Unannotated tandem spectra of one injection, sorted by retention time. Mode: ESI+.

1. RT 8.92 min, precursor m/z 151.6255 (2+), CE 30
strong (>30%): 59.0733 151.6257
medium (5-30%): 58.0655 114.1280 128.6229
weak (<5%): 60.0810 74.0602 84.0810 140.1075 215.4540

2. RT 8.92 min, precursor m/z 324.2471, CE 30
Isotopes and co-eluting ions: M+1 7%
strong (>30%): 131.1293
medium (5-30%): 60.0560 72.0809 114.1029

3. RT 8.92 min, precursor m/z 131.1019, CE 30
strong (>30%): 60.0559 72.0809
medium (5-30%): 114.1027
weak (<5%): 97.0759

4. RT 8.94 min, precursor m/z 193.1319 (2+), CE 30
strong (>30%): 193.1318
medium (5-30%): 59.0733 70.0653 112.0870 149.5976 229.1545
weak (<5%): 58.0655 60.0811 124.0761 175.1193

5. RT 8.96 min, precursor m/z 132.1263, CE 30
strong (>30%): 60.0559 72.0809 73.0842 115.1065
medium (5-30%): 61.0530 61.0594 98.0795

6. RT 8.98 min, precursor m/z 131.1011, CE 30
strong (>30%): 60.0560 72.0810 114.1028
weak (<5%): 97.0761

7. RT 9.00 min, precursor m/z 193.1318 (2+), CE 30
strong (>30%): 193.1318
medium (5-30%): 70.0653 112.0870 149.5976 229.1545
weak (<5%): 58.0655 59.0732 60.0811 124.0759 175.1193

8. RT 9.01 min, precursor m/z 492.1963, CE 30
strong (>30%): 184.0736
weak (<5%): 86.0965

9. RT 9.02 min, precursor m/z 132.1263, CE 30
strong (>30%): 60.0559 72.0809 73.0842 115.1065
medium (5-30%): 61.0107 61.0529 61.0591 98.0795

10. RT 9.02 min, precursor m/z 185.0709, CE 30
strong (>30%): 87.0998 125.0000
medium (5-30%): 60.0811 61.0844 126.0034
weak (<5%): 86.0966

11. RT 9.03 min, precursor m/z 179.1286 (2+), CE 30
strong (>30%): 84.0809 147.6126 179.1287 228.1710 229.1546
medium (5-30%): 67.0545 85.0649 92.0784 152.0708 340.2236

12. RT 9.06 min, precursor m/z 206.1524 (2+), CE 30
strong (>30%): 206.1522
medium (5-30%): 131.0537 146.9819
weak (<5%): 58.0654 60.0812 84.0809 86.0965 130.0499 184.1572 241.1546

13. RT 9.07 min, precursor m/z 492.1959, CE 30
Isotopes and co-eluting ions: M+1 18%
strong (>30%): 184.0736
weak (<5%): 86.0966

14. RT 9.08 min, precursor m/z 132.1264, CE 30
strong (>30%): 60.0559 72.0809 73.0842 115.1065
medium (5-30%): 61.0530 61.0593 98.0794
weak (<5%): 114.1029

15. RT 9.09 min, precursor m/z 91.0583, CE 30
strong (>30%): 91.0583
medium (5-30%): 73.0478
weak (<5%): 52.9502 64.9994

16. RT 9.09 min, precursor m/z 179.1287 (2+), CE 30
strong (>30%): 84.0809 147.6126 179.1287 228.1710 229.1546
medium (5-30%): 67.0545 85.0649 92.0783 152.0708 340.2236

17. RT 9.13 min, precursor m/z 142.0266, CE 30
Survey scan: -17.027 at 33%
strong (>30%): 65.7940 74.6029 94.3097 96.0442 96.0523

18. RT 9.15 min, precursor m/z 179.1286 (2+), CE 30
strong (>30%): 84.0809 147.6126 179.1287 228.1711 229.1546
medium (5-30%): 67.0544 85.0649 92.0783 152.0710 340.2238

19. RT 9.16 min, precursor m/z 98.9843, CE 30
strong (>30%): 98.9843
weak (<5%): 99.0554

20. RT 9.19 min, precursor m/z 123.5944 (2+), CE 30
strong (>30%): 78.0627 117.1023 183.1494 229.1549
medium (5-30%): 58.0654 59.0732 67.0544 92.0783 123.5943 155.1179

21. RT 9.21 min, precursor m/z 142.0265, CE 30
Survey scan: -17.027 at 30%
strong (>30%): 70.0652 87.0457 96.0445 96.0514 117.8577 132.8257

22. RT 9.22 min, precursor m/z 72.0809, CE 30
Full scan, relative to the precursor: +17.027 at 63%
strong (>30%): 72.0808
weak (<5%): 55.0546

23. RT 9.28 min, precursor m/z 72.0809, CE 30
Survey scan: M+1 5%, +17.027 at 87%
strong (>30%): 72.0809
weak (<5%): 55.0546

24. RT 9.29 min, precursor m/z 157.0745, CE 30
strong (>30%): 111.0751
medium (5-30%): 96.0637 110.0714

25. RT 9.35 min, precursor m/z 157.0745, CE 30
strong (>30%): 111.0751
medium (5-30%): 96.0637 110.0715

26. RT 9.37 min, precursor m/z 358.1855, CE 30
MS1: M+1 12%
strong (>30%): 184.0735
medium (5-30%): 175.1192
weak (<5%): 86.0965

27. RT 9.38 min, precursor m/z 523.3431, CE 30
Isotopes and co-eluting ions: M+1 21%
strong (>30%): 175.1191
weak (<5%): 349.2312

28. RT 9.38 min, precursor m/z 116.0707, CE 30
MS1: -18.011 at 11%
strong (>30%): 70.0653
medium (5-30%): 116.0708

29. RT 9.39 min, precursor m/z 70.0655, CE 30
strong (>30%): 70.0653
weak (<5%): 68.0497

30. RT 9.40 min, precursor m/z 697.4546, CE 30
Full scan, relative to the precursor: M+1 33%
strong (>30%): 175.1190
medium (5-30%): 349.2308

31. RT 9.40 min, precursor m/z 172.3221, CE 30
strong (>30%): 59.4389 61.6296 68.2920 69.6822 89.8291 117.6270 126.0558

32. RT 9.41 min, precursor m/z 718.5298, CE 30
strong (>30%): 129.8309 175.1186 192.9618 303.8763

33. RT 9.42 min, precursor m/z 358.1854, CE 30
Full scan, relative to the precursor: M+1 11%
strong (>30%): 184.0736
medium (5-30%): 175.1192

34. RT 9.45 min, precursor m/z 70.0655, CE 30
strong (>30%): 70.0653
weak (<5%): 68.0496

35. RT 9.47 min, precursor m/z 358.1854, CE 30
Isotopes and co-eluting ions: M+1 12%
strong (>30%): 184.0735
medium (5-30%): 175.1192
weak (<5%): 358.1854

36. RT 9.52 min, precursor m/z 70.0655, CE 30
strong (>30%): 70.0653
weak (<5%): 68.0497

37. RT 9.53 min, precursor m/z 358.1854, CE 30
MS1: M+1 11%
strong (>30%): 184.0735
medium (5-30%): 175.1192
weak (<5%): 86.0966

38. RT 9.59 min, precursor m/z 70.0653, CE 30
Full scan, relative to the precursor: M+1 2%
strong (>30%): 70.0653
weak (<5%): 68.0496

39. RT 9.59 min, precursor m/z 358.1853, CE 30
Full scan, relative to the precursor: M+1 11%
strong (>30%): 184.0735
medium (5-30%): 175.1192

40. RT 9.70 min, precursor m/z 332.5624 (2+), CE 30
strong (>30%): 123.0554 136.0620
medium (5-30%): 97.0286 232.0835 348.0712 428.0372
weak (<5%): 124.0589

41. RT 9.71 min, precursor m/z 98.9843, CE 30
strong (>30%): 98.9843
weak (<5%): 99.0442 99.0555

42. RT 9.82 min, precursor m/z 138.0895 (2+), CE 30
strong (>30%): 72.0683
medium (5-30%): 69.0337 70.0653 84.0811 86.0658 86.0715 93.0736 96.0444 97.0288 114.1028

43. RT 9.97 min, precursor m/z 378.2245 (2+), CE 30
strong (>30%): 378.2243
medium (5-30%): 70.0653 270.1872 313.7029 334.7080 369.2196
weak (<5%): 102.0553 203.1026 277.1768 314.2039

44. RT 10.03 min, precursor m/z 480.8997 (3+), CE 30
strong (>30%): 506.2524 506.7532 620.7889 664.3041
medium (5-30%): 173.1285 201.1234 441.7291 480.8974 621.2887 664.8051

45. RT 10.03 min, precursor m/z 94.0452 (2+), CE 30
strong (>30%): 71.0292
medium (5-30%): 71.5299 80.0345
weak (<5%): 62.0242

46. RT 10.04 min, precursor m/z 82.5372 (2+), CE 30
strong (>30%): 71.0293
medium (5-30%): 62.0242 71.5297 80.0345 100.0245

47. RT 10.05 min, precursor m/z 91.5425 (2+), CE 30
strong (>30%): 93.1936 146.4303 157.6197

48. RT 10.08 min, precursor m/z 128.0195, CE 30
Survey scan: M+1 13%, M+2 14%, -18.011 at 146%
strong (>30%): 63.2891 68.8445

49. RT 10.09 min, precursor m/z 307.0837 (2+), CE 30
strong (>30%): 84.0445 130.0500 231.0437
medium (5-30%): 76.0394 177.0331 179.0486 235.0209 243.0438 275.5676 355.0743

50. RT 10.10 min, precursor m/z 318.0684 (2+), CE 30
strong (>30%): 76.0394 84.0445 130.0500 253.5468 257.0775 286.5522 318.0681 506.0871
medium (5-30%): 346.0559 380.0435

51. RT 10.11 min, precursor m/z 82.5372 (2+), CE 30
strong (>30%): 71.0293
medium (5-30%): 55.0546 56.0498 71.5300 80.0343 100.0243
weak (<5%): 62.0242 88.3057

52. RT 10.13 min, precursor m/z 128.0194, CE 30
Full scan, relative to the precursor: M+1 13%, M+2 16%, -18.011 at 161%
strong (>30%): 82.0651 100.0756
medium (5-30%): 66.9507 110.0605

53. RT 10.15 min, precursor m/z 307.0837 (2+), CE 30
strong (>30%): 84.0445 130.0500 231.0437
medium (5-30%): 76.0395 177.0330 179.0487 235.0210 243.0432 275.5674 355.0742

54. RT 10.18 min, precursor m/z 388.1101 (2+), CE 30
strong (>30%): 84.0445 130.0500 177.0327 346.0889
medium (5-30%): 74.0060 76.0395 127.0391 208.0613 231.0442 370.0988

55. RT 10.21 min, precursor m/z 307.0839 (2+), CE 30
strong (>30%): 84.0445 130.0501 231.0438
medium (5-30%): 76.0395 177.0330 179.0487 235.0210 243.0439 257.0767 355.0741

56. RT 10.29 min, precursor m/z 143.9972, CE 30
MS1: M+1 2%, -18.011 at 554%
strong (>30%): 84.9599 98.0603
medium (5-30%): 54.7838 69.1726 100.6678

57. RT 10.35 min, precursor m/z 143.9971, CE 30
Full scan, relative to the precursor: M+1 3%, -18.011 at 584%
strong (>30%): 50.0068 70.7830 84.9597 98.0602

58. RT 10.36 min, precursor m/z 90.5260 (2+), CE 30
strong (>30%): 72.0809
medium (5-30%): 53.4305 56.9650 66.9855 67.5100 68.3316 75.0543 100.4009

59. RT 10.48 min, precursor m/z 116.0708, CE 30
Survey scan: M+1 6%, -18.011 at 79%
strong (>30%): 70.0653 116.0709

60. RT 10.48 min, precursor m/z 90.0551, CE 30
strong (>30%): 72.0809
medium (5-30%): 90.0552

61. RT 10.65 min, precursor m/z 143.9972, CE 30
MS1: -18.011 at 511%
strong (>30%): 98.0603
medium (5-30%): 63.8108 84.0444 84.5094

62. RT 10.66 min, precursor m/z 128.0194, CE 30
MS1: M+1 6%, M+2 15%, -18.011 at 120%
strong (>30%): 82.0653 110.0601
medium (5-30%): 100.0759 111.0442

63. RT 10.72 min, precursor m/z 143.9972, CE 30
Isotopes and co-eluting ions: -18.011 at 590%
strong (>30%): 98.0600
medium (5-30%): 84.0435 104.9279 108.9134

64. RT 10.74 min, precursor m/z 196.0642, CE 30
strong (>30%): 196.0646
medium (5-30%): 81.0701 84.0446 95.0856

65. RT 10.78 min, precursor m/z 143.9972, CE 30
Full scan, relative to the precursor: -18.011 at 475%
strong (>30%): 84.0443 98.0601
medium (5-30%): 114.0285

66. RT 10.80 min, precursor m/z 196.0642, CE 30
strong (>30%): 196.0645
medium (5-30%): 81.0701 84.0447 95.0856

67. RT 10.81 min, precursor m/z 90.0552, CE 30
strong (>30%): 72.0809
medium (5-30%): 90.0549

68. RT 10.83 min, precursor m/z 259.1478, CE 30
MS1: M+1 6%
strong (>30%): 51.2744 156.1021 189.3400 192.2351 192.3859

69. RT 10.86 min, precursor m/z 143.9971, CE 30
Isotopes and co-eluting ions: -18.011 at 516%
strong (>30%): 98.0604
medium (5-30%): 63.3039 96.2726

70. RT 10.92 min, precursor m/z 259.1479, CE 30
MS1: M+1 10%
strong (>30%): 217.8266
medium (5-30%): 72.7985 86.1887 101.7259 103.2767 111.6487 151.3251 157.3440

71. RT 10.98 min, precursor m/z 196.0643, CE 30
strong (>30%): 196.0645
medium (5-30%): 81.0700 84.0446 95.0858

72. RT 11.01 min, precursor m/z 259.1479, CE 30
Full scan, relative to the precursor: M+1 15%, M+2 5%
strong (>30%): 51.7348 57.1042 59.3742 67.1250 73.8626 84.9603 94.7331 156.1030 169.6060 246.0512

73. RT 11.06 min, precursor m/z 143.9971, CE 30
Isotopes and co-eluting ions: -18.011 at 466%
strong (>30%): 96.0630 98.0603

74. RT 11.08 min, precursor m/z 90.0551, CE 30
strong (>30%): 72.0809
medium (5-30%): 90.0554

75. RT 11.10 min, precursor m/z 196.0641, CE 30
strong (>30%): 196.0645
medium (5-30%): 81.0700 84.0447 95.0857

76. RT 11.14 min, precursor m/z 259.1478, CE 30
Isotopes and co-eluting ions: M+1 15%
strong (>30%): 70.0652 154.9699 156.1026 166.0134

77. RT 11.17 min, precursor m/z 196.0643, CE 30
strong (>30%): 196.0645
medium (5-30%): 81.0700 84.0446 95.0855

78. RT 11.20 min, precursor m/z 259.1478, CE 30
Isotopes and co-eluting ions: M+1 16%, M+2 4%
strong (>30%): 69.1251 70.7784 96.6492 105.8743

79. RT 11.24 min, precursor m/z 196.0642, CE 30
strong (>30%): 196.0645
medium (5-30%): 81.0700 84.0446 95.0855

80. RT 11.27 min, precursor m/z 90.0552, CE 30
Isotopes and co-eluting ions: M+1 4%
strong (>30%): 72.0809
medium (5-30%): 90.0547

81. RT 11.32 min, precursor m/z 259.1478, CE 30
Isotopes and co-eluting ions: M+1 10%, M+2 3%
strong (>30%): 53.1248 64.8503 94.7943 97.2032 119.6085 127.0871 158.9335 179.3158 209.5664

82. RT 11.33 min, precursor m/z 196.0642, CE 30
strong (>30%): 196.0647
medium (5-30%): 81.0701 84.0446 95.0855

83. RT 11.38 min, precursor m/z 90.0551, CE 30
strong (>30%): 72.0809
medium (5-30%): 90.0551

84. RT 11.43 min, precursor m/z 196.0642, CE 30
strong (>30%): 196.0647
medium (5-30%): 81.0699 84.0445 95.0856

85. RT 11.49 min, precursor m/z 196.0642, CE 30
strong (>30%): 196.0645
medium (5-30%): 81.0699 84.0445 95.0859

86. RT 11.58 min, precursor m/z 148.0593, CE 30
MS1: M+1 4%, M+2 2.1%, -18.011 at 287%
strong (>30%): 55.0546 63.0066 82.0652 84.0447 103.0380 148.0595
medium (5-30%): 98.0602 131.8969

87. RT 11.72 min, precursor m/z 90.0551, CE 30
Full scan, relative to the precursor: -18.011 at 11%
strong (>30%): 72.0809

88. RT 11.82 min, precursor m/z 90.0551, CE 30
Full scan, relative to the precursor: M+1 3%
strong (>30%): 72.0809
medium (5-30%): 90.0551

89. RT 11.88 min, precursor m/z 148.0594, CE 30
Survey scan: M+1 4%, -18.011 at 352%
strong (>30%): 55.0546 63.0066 84.0447 89.0220 102.0546 148.0595
medium (5-30%): 82.0653 103.0375

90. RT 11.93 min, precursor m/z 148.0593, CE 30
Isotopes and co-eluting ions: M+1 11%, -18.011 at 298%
strong (>30%): 55.0546 63.0068 82.0655 84.0446 89.0223 98.0602 102.0551 103.0381 121.8847 148.0595

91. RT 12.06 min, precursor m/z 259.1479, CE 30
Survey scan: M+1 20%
strong (>30%): 154.9693
medium (5-30%): 51.2743 53.4205 84.7901 114.5864 121.2716

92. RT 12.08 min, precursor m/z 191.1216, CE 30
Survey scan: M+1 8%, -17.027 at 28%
strong (>30%): 62.0606 84.0444 105.9629 146.0630

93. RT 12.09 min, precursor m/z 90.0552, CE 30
strong (>30%): 72.0809
medium (5-30%): 90.0558

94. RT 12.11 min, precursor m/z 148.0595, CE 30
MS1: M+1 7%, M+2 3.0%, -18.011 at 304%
strong (>30%): 84.0447
medium (5-30%): 63.0066 82.0650 120.9681 148.0596

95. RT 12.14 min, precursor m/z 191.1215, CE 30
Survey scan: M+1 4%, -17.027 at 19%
strong (>30%): 105.9631 146.0637

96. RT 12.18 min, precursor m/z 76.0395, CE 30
strong (>30%): 50.7276 51.0818 58.0655 76.0395

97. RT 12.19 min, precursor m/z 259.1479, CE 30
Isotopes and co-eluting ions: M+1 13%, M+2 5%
strong (>30%): 154.9687
medium (5-30%): 54.3565 61.3815 75.6786 83.8201 207.0803

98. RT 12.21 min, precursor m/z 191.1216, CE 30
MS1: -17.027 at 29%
strong (>30%): 57.0659 62.0605 105.9630 146.0629

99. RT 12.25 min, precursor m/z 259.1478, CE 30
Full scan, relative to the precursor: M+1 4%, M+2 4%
strong (>30%): 154.9697
medium (5-30%): 136.0065 203.0136 245.9014

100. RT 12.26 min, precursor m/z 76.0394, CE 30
strong (>30%): 58.0654 76.0394

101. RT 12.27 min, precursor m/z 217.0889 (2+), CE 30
strong (>30%): 96.0527 142.9961 143.9993 160.0226 161.0262
medium (5-30%): 57.0702 95.0494 105.0451 106.0482 217.0890

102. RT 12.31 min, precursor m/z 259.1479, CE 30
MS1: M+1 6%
strong (>30%): 154.9691
medium (5-30%): 59.6113 70.7120 97.2898 169.3704 177.3134 191.5048

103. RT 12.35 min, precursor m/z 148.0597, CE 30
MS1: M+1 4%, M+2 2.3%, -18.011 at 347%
strong (>30%): 84.0445 148.0592
medium (5-30%): 55.0546 63.0067 82.0655

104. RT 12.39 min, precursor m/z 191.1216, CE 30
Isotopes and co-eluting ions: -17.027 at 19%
strong (>30%): 67.0546 84.0448 105.9631 146.0630 167.9635

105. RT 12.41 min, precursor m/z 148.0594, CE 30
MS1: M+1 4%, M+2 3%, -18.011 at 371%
strong (>30%): 84.0447 148.0600
medium (5-30%): 55.0547 83.8818 102.0557

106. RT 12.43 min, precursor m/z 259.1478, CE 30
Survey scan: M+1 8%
strong (>30%): 154.9695
medium (5-30%): 53.0534 55.9917 157.8433

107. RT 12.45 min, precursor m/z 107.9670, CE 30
strong (>30%): 79.4278 80.0495 86.2256

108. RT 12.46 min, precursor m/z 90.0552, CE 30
strong (>30%): 72.0811
medium (5-30%): 90.0553

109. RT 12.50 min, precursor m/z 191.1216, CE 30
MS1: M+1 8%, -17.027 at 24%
strong (>30%): 56.9297 60.0065 62.0602

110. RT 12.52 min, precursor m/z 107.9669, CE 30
strong (>30%): 53.9177 80.0496

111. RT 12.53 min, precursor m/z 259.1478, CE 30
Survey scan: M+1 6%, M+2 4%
strong (>30%): 154.9694
medium (5-30%): 74.4550 90.8303 111.6727 114.7030 136.4485 226.4443

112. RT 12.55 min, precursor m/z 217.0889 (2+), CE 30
strong (>30%): 142.9959 143.9995 160.0223 161.0260
medium (5-30%): 57.0703 95.0496 96.0527 105.0448 106.0484 217.0883

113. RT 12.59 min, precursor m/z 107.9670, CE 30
strong (>30%): 80.0496 84.0725 97.0253

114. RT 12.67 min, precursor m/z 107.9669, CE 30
strong (>30%): 54.1913 80.0498 84.3024

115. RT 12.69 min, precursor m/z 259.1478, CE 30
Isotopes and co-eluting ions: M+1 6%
strong (>30%): 154.9691
medium (5-30%): 62.9822 81.0532 140.1312

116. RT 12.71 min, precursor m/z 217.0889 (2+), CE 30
strong (>30%): 142.9962 143.9994 160.0222 161.0261
medium (5-30%): 57.0702 58.0737 95.0491 96.0526 106.0483 217.0898

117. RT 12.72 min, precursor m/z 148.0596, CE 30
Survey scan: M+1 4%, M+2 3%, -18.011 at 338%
strong (>30%): 84.0445 148.0591
medium (5-30%): 98.0603 102.0548

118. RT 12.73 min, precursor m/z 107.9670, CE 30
strong (>30%): 60.2890 74.9305 80.0496

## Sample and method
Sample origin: Arabidopsis thaliana
Instrument: Thermo Q Exactive HF hybrid Orbitrap
Sample: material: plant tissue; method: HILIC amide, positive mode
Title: Arabidopsis Nit1 knockout metabolomics
